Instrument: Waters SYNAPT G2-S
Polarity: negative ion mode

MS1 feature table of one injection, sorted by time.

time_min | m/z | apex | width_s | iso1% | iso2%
0.16 | 161.925 | 3.7e2 | 23 | - | -
0.43 | 178.051 | 4.4e2 | 28 | - | -
0.70 | 145.062 | 1.0e3 | 29 | - | -
0.84 | 110.025 | 1.2e3 | 20 | - | -
0.84 | 115.004 | 1.1e3 | 13 | - | -
0.84 | 141.019 | 1.1e3 | 13 | - | -
0.84 | 119.035 | 9.0e2 | 20 | - | -
0.84 | 130.051 | 4.8e2 | 20 | - | -
0.90 | 293.936 | 1.7e3 | 12 | - | -
0.90 | 134.895 | 1.6e3 | 17 | - | -
0.90 | 338.855 | 1.3e3 | 17 | - | -
0.90 | 182.028 | 5.4e2 | 15 | - | -
0.98 | 292.958 | 8.9e2 | 16 | - | -
0.98 | 326.942 | 7.8e2 | 12 | - | -
0.98 | 270.829 | 7.5e2 | 16 | - | -
0.98 | 152.895 | 6.1e2 | 25 | - | -
0.98 | 254.856 | 5.3e2 | 28 | - | -
1.04 | 464.966 | 1.4e3 | 25 | - | -
1.04 | 213.002 | 9.3e2 | 16 | - | -
1.04 | 270.960 | 6.8e2 | 23 | - | -
1.04 | 370.908 | 5.4e2 | 25 | - | -
1.04 | 289.937 | 5.4e2 | 20 | - | -
1.04 | 307.951 | 5.2e2 | 28 | - | -
1.04 | 196.885 | 3.4e2 | 20 | - | -
1.10 | 343.028 | 1.3e3 | 28 | - | -
1.10 | 199.942 | 1.0e3 | 25 | - | -
1.10 | 280.990 | 9.2e2 | 40 | - | -
1.10 | 248.969 | 9.0e2 | 25 | - | -
1.10 | 390.988 | 7.8e2 | 15 | - | -
1.10 | 180.913 | 5.0e2 | 33 | - | -
1.10 | 463.107 | 4.0e2 | 20 | - | -
1.10 | 284.089 | 3.4e2 | 20 | - | -
1.10 | 423.002 | 3.3e2 | 28 | - | -
1.18 | 329.087 | 1.4e3 | 23 | 18 | -
1.18 | 224.987 | 1.3e3 | 13 | - | -
1.18 | 440.011 | 1.3e3 | 13 | - | -
1.18 | 291.018 | 7.1e2 | 20 | - | -
1.18 | 349.017 | 6.9e2 | 52 | - | -
1.18 | 324.930 | 6.6e2 | 12 | - | -
1.24 | 245.114 | 1.1e3 | 20 | - | -
